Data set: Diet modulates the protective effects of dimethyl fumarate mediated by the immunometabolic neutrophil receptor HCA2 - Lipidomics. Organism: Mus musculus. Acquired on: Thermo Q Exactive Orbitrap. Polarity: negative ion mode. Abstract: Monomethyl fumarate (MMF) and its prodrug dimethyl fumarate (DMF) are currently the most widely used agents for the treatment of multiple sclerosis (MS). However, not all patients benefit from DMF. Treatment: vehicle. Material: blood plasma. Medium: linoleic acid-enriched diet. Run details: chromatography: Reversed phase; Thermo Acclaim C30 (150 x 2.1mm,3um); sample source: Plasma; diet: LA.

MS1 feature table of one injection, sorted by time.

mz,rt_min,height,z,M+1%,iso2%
778.570,6.64,8.9e4,1,55,-
793.504,6.64,7.3e4,1,54,-
873.477,6.64,6.6e4,1,64,-
602.914,6.64,5.0e4,-,-,-
941.465,6.64,4.8e4,-,-,-
846.530,6.64,4.7e4,-,-,-
761.547,6.67,5.7e5,1,36,12
701.525,6.67,1.7e5,1,44,15
638.442,6.67,1.5e5,1,34,-
578.420,6.67,1.2e5,1,39,-
474.363,6.67,1.1e5,1,26,-
829.535,6.67,9.7e4,1,51,-
905.521,6.67,7.9e4,1,45,-
802.531,6.67,7.3e4,-,-,-
504.413,6.67,5.6e4,-,-,-
897.522,6.70,7.4e4,1,38,-
1471.815,6.70,6.0e4,-,-,-
520.378,6.70,5.1e4,1,50,-
965.508,6.70,4.9e4,1,73,-
600.468,6.72,3.1e5,1,40,-
686.466,6.72,1.3e5,-,-,-
884.538,6.72,1.0e5,-,-,-
822.442,6.72,5.6e4,1,53,-
691.459,6.72,5.5e4,-,-,-
890.427,6.72,4.4e4,-,-,-
1305.755,6.75,5.0e5,1,68,31
1259.748,6.75,1.9e5,1,61,23
1373.742,6.75,1.4e5,1,56,30
1441.730,6.75,1.0e5,1,68,-
550.425,6.75,7.1e4,1,32,-
1444.801,6.75,5.8e4,1,89,75
610.446,6.75,5.5e4,-,-,-
922.562,6.79,3.1e5,1,56,23
503.409,6.79,1.7e5,-,-,-
901.546,6.79,9.2e4,1,51,-
840.503,6.79,4.1e4,-,-,-
1509.717,6.79,3.9e4,-,-,-
852.481,6.82,2.9e5,1,54,-
920.469,6.82,2.1e5,1,62,-
988.456,6.82,1.5e5,1,46,-
1321.695,6.82,1.2e5,1,57,-
1056.444,6.82,1.1e5,1,39,-
755.457,6.82,5.7e4,-,-,-
730.510,6.84,3.0e5,1,50,-
687.469,6.84,2.8e5,1,40,-
796.522,6.84,8.0e4,-,-,-
621.437,6.88,6.1e5,1,33,-
665.464,6.88,1.4e5,-,-,-
780.546,6.88,1.4e5,-,-,-
1263.433,6.88,1.3e5,-,-,-
790.566,6.88,1.3e5,-,-,-
523.364,6.88,5.9e4,-,-,-
991.485,6.92,8.6e5,1,52,-
1059.472,6.92,5.3e5,1,48,-
1462.056,6.92,5.1e5,-,-,-
772.514,6.92,4.5e5,1,48,-
1530.042,6.92,4.5e5,1,98,-
763.561,6.92,3.8e5,-,-,-
1127.460,6.92,3.1e5,1,64,-
967.524,6.92,2.1e5,-,-,-
899.535,6.92,2.0e5,-,-,-
736.521,6.92,2.0e5,-,-,-
1195.447,6.92,1.9e5,-,-,-
777.493,6.92,1.6e5,-,-,-
709.506,6.92,1.5e5,-,-,-
913.469,6.92,1.5e5,-,-,-
843.518,6.92,1.5e5,1,67,-
845.481,6.92,1.5e5,-,-,-
733.553,6.92,1.4e5,-,-,-
831.547,6.92,1.3e5,-,-,-
1005.500,6.92,1.3e5,-,-,-
1533.833,6.92,1.3e5,-,-,-
1171.486,6.92,1.3e5,-,-,-
522.392,6.92,1.2e5,-,-,-
1094.477,6.92,1.1e5,-,-,-
804.510,6.92,9.5e4,-,-,-
868.513,6.92,9.4e4,-,-,-
1076.456,6.92,8.5e4,-,-,-
815.628,6.92,8.4e4,-,-,-
1183.693,6.92,8.2e4,-,-,-
1008.471,6.92,8.1e4,-,-,-
727.500,6.92,7.6e4,-,-,-
870.530,6.92,7.1e4,-,-,-
845.574,6.92,5.7e4,-,-,-
604.461,6.97,7.2e5,1,39,-
762.507,6.97,5.6e5,1,48,-
732.527,6.97,5.0e5,-,-,-
890.518,6.97,4.9e5,1,42,-
958.504,6.97,2.7e5,-,-,-
446.376,6.97,2.1e5,-,-,-
660.461,6.97,1.9e5,-,-,-
1026.492,6.97,1.8e5,1,47,-
866.555,6.97,1.4e5,1,68,-
937.512,6.97,1.4e5,-,-,-
848.601,6.97,1.3e5,-,-,-
940.483,6.97,1.1e5,-,-,-
872.497,6.97,9.4e4,-,-,-
586.451,6.97,8.4e4,-,-,-
712.494,6.97,7.7e4,-,-,-
1154.506,6.97,7.2e4,-,-,-
1516.835,7.01,9.0e5,1,90,40
900.526,7.01,6.4e5,1,43,-
968.514,7.01,4.3e5,-,-,-
1289.756,7.01,3.2e5,-,-,-
1036.503,7.01,2.7e5,-,-,-
806.497,7.01,2.3e5,1,51,-
1104.492,7.01,1.8e5,-,-,-
816.541,7.01,1.7e5,1,58,-
776.553,7.01,1.7e5,-,-,-
1780.018,7.01,8.7e4,-,-,-
858.473,7.06,5.8e5,1,39,-
915.600,7.06,4.1e5,1,80,-
718.548,7.06,3.7e5,-,-,-
994.447,7.06,2.8e5,1,45,-
652.456,7.06,2.7e5,-,-,-
1191.770,7.06,2.6e5,1,81,-
969.610,7.06,2.6e5,-,-,-
1062.435,7.06,1.5e5,-,-,-
1468.986,7.06,1.2e5,-,-,-
1130.421,7.06,1.2e5,-,-,-
1595.033,7.06,8.6e4,-,-,-
1506.753,7.10,6.0e5,1,76,32
926.460,7.10,3.9e5,1,52,-
966.547,7.10,3.1e5,1,68,-
2048.272,7.10,2.8e5,-,-,-
838.540,7.10,2.8e5,-,-,-
1371.280,7.10,2.8e5,-,-,-
1399.991,7.10,2.1e5,-,-,-
1574.741,7.10,2.1e5,-,-,-
1034.535,7.10,2.1e5,-,-,-
2117.259,7.10,2.0e5,-,-,-
768.482,7.10,1.9e5,-,-,-
1132.754,7.10,1.5e5,-,-,-
737.521,7.10,9.9e4,-,-,-
790.528,7.10,9.6e4,-,-,-
712.469,7.10,9.0e4,-,-,-
892.571,7.10,7.6e4,-,-,-
459.326,7.10,4.3e4,-,-,-
749.546,7.14,6.7e5,1,45,16
916.533,7.14,3.7e5,1,58,-
689.525,7.14,3.4e5,-,-,-
1424.051,7.14,3.1e5,-,-,-
792.540,7.14,2.7e5,1,36,-
600.467,7.14,2.5e5,-,-,-
1491.034,7.14,2.4e5,1,102,-
984.520,7.14,2.4e5,1,41,-
1627.008,7.14,1.3e5,-,-,-
816.501,7.19,6.4e5,1,49,11
949.513,7.19,5.2e5,1,53,-
1017.500,7.19,3.6e5,1,44,-
789.577,7.19,2.6e5,1,42,-
1085.487,7.19,2.2e5,1,47,-
1585.038,7.19,1.9e5,-,-,-
1020.463,7.19,1.8e5,-,-,-
1517.049,7.19,1.7e5,1,95,45
762.536,7.19,1.6e5,-,-,-
712.538,7.19,1.5e5,-,-,-
759.567,7.19,1.5e5,-,-,-
1052.508,7.19,1.4e5,1,60,-
925.550,7.19,1.3e5,-,-,-
735.520,7.19,1.0e5,-,-,-
803.508,7.19,8.0e4,-,-,-
993.539,7.19,7.4e4,-,-,-
966.498,7.19,6.6e4,-,-,-
311.169,7.19,5.6e4,-,-,-
1167.701,7.23,9.5e5,1,64,28
1474.826,7.23,6.6e5,1,75,37
884.489,7.23,4.0e5,1,44,-
952.476,7.23,3.1e5,1,51,-
794.498,7.23,2.5e5,1,42,24
845.517,7.23,1.7e5,-,-,-
1542.816,7.23,1.5e5,1,66,-
1567.067,7.23,1.4e5,1,119,-
1088.451,7.23,1.2e5,-,-,-
1236.689,7.23,1.2e5,-,-,-
1153.475,7.23,1.1e5,-,-,-
1704.044,7.23,1.0e5,-,-,-
678.472,7.23,8.0e4,-,-,-
686.478,7.23,7.5e4,-,-,-
1156.440,7.23,7.3e4,-,-,-
1603.074,7.23,6.4e4,-,-,-
1671.061,7.23,6.0e4,-,-,-
1120.494,7.23,5.4e4,-,-,-
618.452,7.23,4.8e4,-,-,-
934.505,7.29,9.5e5,1,52,-
1151.706,7.29,6.6e5,1,67,-
1002.492,7.29,6.1e5,1,49,-
645.511,7.29,4.6e5,1,48,-
1070.479,7.29,4.2e5,1,50,-
1081.700,7.29,3.7e5,1,52,-
1127.705,7.29,3.4e5,1,39,24
1552.058,7.29,2.7e5,-,-,-
1621.049,7.29,1.9e5,-,-,-
1499.079,7.29,1.7e5,-,-,-
1689.038,7.29,1.7e5,-,-,-
1570.024,7.29,1.5e5,1,75,-
1635.054,7.29,1.5e5,1,91,-
1757.026,7.29,1.3e5,-,-,-
1707.011,7.29,1.0e5,-,-,-
1639.022,7.29,9.6e4,-,-,-
924.474,7.29,9.5e4,-,-,-
910.544,7.29,7.3e4,-,-,-
693.471,7.29,6.6e4,-,-,-
1396.794,7.34,4.4e5,1,82,35
630.477,7.34,2.7e5,1,43,-
1138.466,7.34,2.4e5,-,-,-
1288.746,7.34,2.4e5,-,-,-
819.517,7.34,2.2e5,-,-,-
1206.454,7.34,1.5e5,-,-,-
1189.755,7.34,1.1e5,-,-,-
1241.736,7.34,1.1e5,-,-,-
1824.007,7.34,9.0e4,-,-,-
1016.508,7.34,7.4e4,-,-,-
841.644,7.34,5.7e4,-,-,-
339.199,7.34,5.2e4,-,-,-
760.493,7.37,3.6e5,1,46,-
634.446,7.37,2.9e5,-,-,-
810.508,7.37,2.9e5,-,-,-
719.488,7.37,1.7e5,1,50,-
873.671,7.37,1.5e5,-,-,-
1697.083,7.37,1.0e5,-,-,-
758.536,7.37,7.5e4,-,-,-
592.435,7.42,9.9e5,1,36,-
814.541,7.42,8.3e5,1,46,-
481.426,7.42,6.5e5,1,37,-
1010.536,7.42,6.3e5,1,56,18
1078.523,7.42,4.1e5,1,41,14
1096.494,7.42,2.8e5,1,44,-
1146.510,7.42,2.0e5,1,45,-
1578.075,7.42,1.4e5,1,126,-
1646.063,7.42,1.3e5,1,91,-
720.444,7.42,1.3e5,-,-,-
1714.053,7.42,1.2e5,-,-,-
918.588,7.42,1.1e5,-,-,-
1628.092,7.42,1.0e5,-,-,-
711.545,7.42,9.3e4,-,-,-
1733.032,7.42,7.4e4,-,-,-
1782.038,7.42,7.3e4,1,88,-
788.431,7.42,6.7e4,-,-,-
818.556,7.47,7.8e5,1,49,16
1554.074,7.47,7.1e5,1,103,-
960.520,7.47,6.5e5,1,61,19
1604.089,7.47,4.3e5,1,101,-
1028.507,7.47,4.3e5,1,50,-
771.566,7.47,3.3e5,1,54,-
660.462,7.47,3.3e5,-,-,-
661.530,7.47,3.3e5,-,-,-
1672.080,7.47,3.2e5,1,88,-
1740.067,7.47,2.4e5,1,118,-
868.571,7.47,2.4e5,1,48,-
1758.036,7.47,2.3e5,1,121,-
1528.057,7.47,2.2e5,1,70,-
1808.051,7.47,2.0e5,1,77,-
1596.047,7.47,1.9e5,1,80,-
927.538,7.47,1.5e5,1,43,-
888.577,7.47,1.4e5,-,-,-
1877.034,7.47,1.2e5,-,-,-
1422.808,7.47,1.1e5,1,99,-
479.410,7.47,1.0e5,-,-,-
770.499,7.47,1.0e5,-,-,-
558.461,7.47,9.9e4,-,-,-
1664.036,7.47,9.5e4,1,128,-
828.559,7.47,7.8e4,-,-,-
1614.044,7.47,7.6e4,-,-,-
895.542,7.47,7.0e4,-,-,-
899.492,7.47,7.0e4,-,-,-
1944.024,7.47,5.8e4,-,-,-
978.491,7.51,9.6e5,1,49,14
831.503,7.51,8.2e5,1,46,-
1572.045,7.51,8.0e5,1,89,43
901.545,7.51,7.7e5,1,49,-
1046.479,7.51,6.9e5,1,42,16
721.551,7.51,6.8e5,1,39,-
1640.034,7.51,6.7e5,1,88,41
1622.060,7.51,5.1e5,1,72,-
1708.022,7.51,4.3e5,1,85,-
788.546,7.51,3.9e5,-,-,-
842.555,7.51,3.9e5,1,69,-
1114.465,7.51,3.3e5,1,49,-
1690.051,7.51,3.2e5,1,87,-
1776.012,7.51,3.0e5,-,-,-
1611.047,7.51,2.8e5,1,85,-
791.518,7.51,1.8e5,-,-,-
820.517,7.51,1.7e5,1,47,-
954.533,7.51,1.7e5,-,-,-
1843.999,7.51,1.6e5,-,-,-
1826.026,7.51,1.5e5,1,82,-
1662.063,7.51,1.1e5,-,-,-
1895.023,7.51,1.0e5,-,-,-
1911.992,7.51,1.0e5,-,-,-
927.492,7.51,8.5e4,-,-,-
887.547,7.51,8.0e4,-,-,-
1682.028,7.51,6.6e4,-,-,-
710.477,7.58,8.7e5,1,40,-
949.507,7.58,5.0e5,1,56,-
786.529,7.58,8.9e4,-,-,-
632.493,7.63,9.4e5,-,-,-
781.488,7.63,7.0e5,1,45,11
1530.074,7.63,5.6e5,1,96,58
1598.060,7.63,3.6e5,1,137,-
1666.051,7.63,3.2e5,1,106,-
614.482,7.63,2.9e5,-,-,-
1372.794,7.63,2.6e5,-,-,-
1734.038,7.63,2.0e5,1,100,-
526.484,7.63,1.7e5,-,-,-
1802.026,7.63,1.4e5,1,94,-
836.545,7.68,1.0e6,1,50,-
1004.507,7.68,6.4e5,1,53,24
907.535,7.68,6.1e5,-,-,-
924.577,7.68,5.4e5,1,67,18
1556.087,7.68,5.3e5,1,127,89
844.571,7.68,4.9e5,1,57,27
1072.494,7.68,3.8e5,1,57,-
705.556,7.68,3.6e5,-,-,-
1624.072,7.68,3.6e5,1,129,96
1580.089,7.68,3.2e5,1,107,-
795.519,7.68,3.0e5,-,-,-
1692.061,7.68,2.9e5,1,121,66
1648.079,7.68,2.4e5,1,94,-
1339.735,7.68,2.3e5,-,-,-
847.597,7.68,2.1e5,-,-,-
788.518,7.68,2.0e5,1,52,-
1716.067,7.68,2.0e5,1,88,57
1760.052,7.68,1.9e5,1,108,67
1140.480,7.68,1.8e5,-,-,-
745.503,7.68,1.4e5,-,-,-
1784.054,7.68,1.3e5,-,-,-
1828.042,7.68,1.2e5,1,135,-
2363.640,7.68,1.1e5,-,-,-
1896.025,7.68,9.3e4,-,-,-
362.166,7.68,8.3e4,-,-,-
1853.041,7.68,7.8e4,-,-,-
975.527,7.68,6.0e4,-,-,-
1606.105,7.73,7.6e5,1,126,-
1674.094,7.73,5.4e5,1,110,-
1742.072,7.73,4.5e5,1,97,-
894.587,7.73,3.9e5,1,51,-
1810.070,7.73,2.5e5,1,104,-
840.531,7.73,2.3e5,1,50,-
1878.053,7.73,1.7e5,-,-,-
1880.070,7.73,1.6e5,-,-,-
1543.060,7.73,1.2e5,-,-,-
2566.588,7.73,1.2e5,-,-,-
1801.030,7.73,7.1e4,-,-,-
1054.523,7.79,7.7e5,1,57,-
1657.126,7.79,5.2e5,-,-,-
686.478,7.79,4.6e5,-,-,-
1122.511,7.79,4.3e5,-,-,-
864.575,7.79,3.3e5,1,63,-
875.494,7.79,3.1e5,1,43,-
1698.098,7.79,1.6e5,-,-,-
1653.117,7.79,1.5e5,-,-,-
676.493,7.79,1.1e5,-,-,-
808.551,7.86,6.8e5,-,-,-
1731.067,7.86,4.3e5,1,90,-
862.562,7.86,4.2e5,1,71,-
583.494,7.86,3.6e5,1,32,-
1799.057,7.86,3.0e5,1,95,-
831.548,7.86,2.9e5,-,-,-
769.546,7.86,2.2e5,-,-,-
1630.108,7.86,2.0e5,1,109,-
1868.043,7.86,1.5e5,-,-,-
1061.482,7.91,1.0e6,-,-,-
703.540,7.91,8.9e5,1,41,-
1663.082,7.91,7.6e5,1,83,-
602.483,7.91,7.5e5,1,43,-
1613.062,7.91,7.2e5,1,106,-
1718.060,7.91,7.2e5,-,-,-
1740.030,7.91,6.2e5,1,41,-
1637.063,7.91,4.9e5,1,105,-
1129.469,7.91,4.8e5,-,-,-
1681.049,7.91,4.1e5,1,109,-
1749.036,7.91,3.1e5,1,93,-
1706.053,7.91,2.9e5,-,-,-
2521.590,7.91,2.0e5,1,76,73
939.522,7.91,1.9e5,-,-,-
702.508,7.91,1.8e5,-,-,-
1911.030,7.91,1.6e5,1,88,-
858.591,7.91,1.5e5,-,-,-
2587.562,7.91,1.5e5,-,-,-
2555.588,7.91,1.3e5,1,161,-
2655.554,7.91,9.4e4,-,-,-
2653.561,7.91,8.8e4,-,-,-
1707.065,7.97,8.9e5,1,101,53
762.532,7.97,8.7e5,-,-,-
1775.051,7.97,5.0e5,1,119,62
712.494,7.97,3.8e5,-,-,-
1843.038,7.97,3.6e5,1,85,40
771.518,7.97,2.9e5,1,55,-
2488.607,7.97,2.1e5,-,-,-
2545.585,7.97,1.8e5,1,105,-
2497.596,7.97,1.6e5,1,98,94
759.568,7.97,1.4e5,-,-,-
2599.586,7.97,1.4e5,-,-,-
2613.576,7.97,1.1e5,1,114,-
2681.562,7.97,1.0e5,-,-,-
2674.567,7.97,9.5e4,-,-,-
2648.567,7.97,8.6e4,-,-,-
2659.560,7.97,7.7e4,-,-,-
1676.108,8.02,8.3e5,1,113,52
